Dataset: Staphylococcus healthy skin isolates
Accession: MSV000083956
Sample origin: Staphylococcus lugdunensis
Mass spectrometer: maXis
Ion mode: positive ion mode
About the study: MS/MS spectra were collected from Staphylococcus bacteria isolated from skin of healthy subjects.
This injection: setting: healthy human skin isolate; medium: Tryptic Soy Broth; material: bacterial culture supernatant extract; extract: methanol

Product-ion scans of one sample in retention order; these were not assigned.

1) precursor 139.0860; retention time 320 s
121.062 : 14%
139.087 : 100%

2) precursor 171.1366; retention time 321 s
135.097 : 14%
143.118 : 20%
153.972 : 16%
171.136 : 100%

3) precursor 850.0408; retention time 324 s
143.002 : 8%
352.011 : 7%
359.955 : 9%
361.872 : 10%
383.005 : 7%
392.161 : 7%
543.969 : 16%
583.327 : 7%
675.977 : 10%
780.978 : 7%
808.003 : 100%
808.996 : 18%
809.958 : 8%
850.049 : 33%

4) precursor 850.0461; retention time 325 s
236.958 : 10%
237.940 : 9%
290.923 : 8%
339.930 : 8%
431.948 : 13%
432.199 : 8%
492.129 : 8%
563.943 : 9%
671.862 : 8%
675.967 : 14%
676.026 : 8%
808.003 : 100%
808.996 : 17%
850.049 : 54%

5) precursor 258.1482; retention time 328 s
101.062 : 61%
143.059 : 77%
156.090 : 46%
167.068 : 60%
197.129 : 100%
199.929 : 21%
212.140 : 54%
213.139 : 51%
219.103 : 59%
221.165 : 69%
224.143 : 55%
225.187 : 56%
241.163 : 71%
243.197 : 61%

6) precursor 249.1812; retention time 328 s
246.116 : 100%
247.093 : 64%

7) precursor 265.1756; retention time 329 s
95.085 : 100%
166.089 : 27%

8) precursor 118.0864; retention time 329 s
118.058 : 12%
118.084 : 100%
118.120 : 13%

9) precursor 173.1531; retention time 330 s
89.063 : 16%
103.075 : 20%
128.106 : 10%
132.093 : 2%
154.048 : 7%
155.138 : 7%
173.150 : 100%

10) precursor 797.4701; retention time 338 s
159.093 : 21%
255.149 : 20%
256.157 : 8%
272.174 : 8%
283.146 : 7%
300.171 : 11%
403.165 : 8%
469.210 : 12%
498.311 : 9%
582.309 : 16%
681.384 : 5%
682.383 : 6%
780.450 : 5%
797.475 : 100%

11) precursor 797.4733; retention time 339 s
239.164 : 18%
255.146 : 49%
271.034 : 15%
277.001 : 19%
283.142 : 27%
284.141 : 22%
309.222 : 19%
313.135 : 18%
355.205 : 17%
399.245 : 18%
413.249 : 17%
419.222 : 18%
469.228 : 22%
797.471 : 100%

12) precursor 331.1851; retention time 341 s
97.066 : 13%
132.091 : 14%
170.920 : 10%
185.048 : 7%
185.154 : 12%
233.125 : 13%
241.175 : 9%
255.222 : 13%
276.154 : 10%
294.241 : 10%
297.237 : 9%
304.904 : 4%
331.183 : 100%

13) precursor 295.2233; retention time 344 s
97.041 : 16%
175.109 : 11%
221.116 : 100%
222.115 : 17%
229.043 : 21%
241.175 : 12%
249.223 : 15%
259.194 : 13%
276.096 : 17%
277.167 : 44%
277.178 : 45%
278.185 : 17%
285.107 : 16%
293.207 : 12%

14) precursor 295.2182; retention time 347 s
221.106 : 28%
222.141 : 31%
226.063 : 49%
227.099 : 12%
236.168 : 28%
237.121 : 58%
237.174 : 37%
277.207 : 100%
279.217 : 19%

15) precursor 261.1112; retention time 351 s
110.071 : 100%
151.133 : 83%
255.733 : 38%

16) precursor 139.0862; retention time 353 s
138.057 : 4%
139.033 : 14%
139.085 : 100%

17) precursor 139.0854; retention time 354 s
109.079 : 13%
139.087 : 100%

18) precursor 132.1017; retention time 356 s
86.100 : 15%
132.104 : 100%

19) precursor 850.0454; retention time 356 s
185.058 : 14%
247.922 : 10%
279.913 : 9%
299.927 : 11%
311.191 : 9%
391.951 : 12%
430.245 : 12%
523.957 : 9%
544.985 : 12%
675.975 : 23%
807.868 : 11%
808.005 : 100%
809.040 : 19%
850.047 : 37%

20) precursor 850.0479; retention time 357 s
147.109 : 9%
249.086 : 8%
299.927 : 8%
309.984 : 8%
391.936 : 14%
431.943 : 7%
482.006 : 8%
563.956 : 12%
675.930 : 8%
675.981 : 15%
808.007 : 100%
808.970 : 11%
808.999 : 10%
810.015 : 9%

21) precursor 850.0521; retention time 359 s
156.074 : 12%
245.931 : 13%
411.941 : 15%
451.950 : 10%
465.202 : 11%
498.989 : 10%
543.931 : 10%
675.990 : 34%
677.003 : 10%
807.991 : 100%
809.007 : 32%
809.800 : 11%
809.991 : 11%
850.043 : 36%

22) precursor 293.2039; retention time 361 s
101.059 : 12%
193.115 : 9%
237.094 : 11%
244.044 : 12%
259.203 : 13%
293.205 : 100%

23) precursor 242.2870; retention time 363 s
226.140 : 8%
242.283 : 100%

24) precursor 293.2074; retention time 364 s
192.095 : 5%
213.184 : 7%
251.136 : 8%
255.205 : 4%
293.205 : 100%

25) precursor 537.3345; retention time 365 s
243.273 : 5%
250.905 : 6%
257.126 : 7%
265.130 : 6%
325.093 : 4%
340.369 : 2%
343.218 : 3%
367.323 : 6%
385.123 : 5%
392.084 : 4%
405.289 : 6%
426.214 : 5%
478.962 : 4%
537.336 : 100%

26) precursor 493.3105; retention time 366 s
171.060 : 8%
219.116 : 18%
229.127 : 10%
299.167 : 14%
311.118 : 8%
317.158 : 8%
319.036 : 12%
329.156 : 7%
337.211 : 7%
369.760 : 6%
421.206 : 10%
436.167 : 6%
454.231 : 9%
493.310 : 100%

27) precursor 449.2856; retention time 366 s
161.094 : 15%
188.911 : 9%
243.119 : 11%
249.013 : 9%
252.792 : 8%
277.172 : 8%
284.850 : 14%
339.017 : 18%
357.001 : 8%
365.109 : 17%
387.184 : 7%
410.171 : 11%
415.251 : 8%
449.288 : 100%

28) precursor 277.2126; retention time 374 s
107.072 : 7%
167.033 : 13%
182.914 : 12%
230.107 : 10%
237.010 : 10%
275.067 : 11%
277.212 : 100%

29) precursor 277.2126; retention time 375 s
183.059 : 6%
219.039 : 10%
229.994 : 10%
234.134 : 6%
237.119 : 14%
248.079 : 5%
275.251 : 10%
277.211 : 100%

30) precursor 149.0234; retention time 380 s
121.023 : 19%
149.023 : 100%
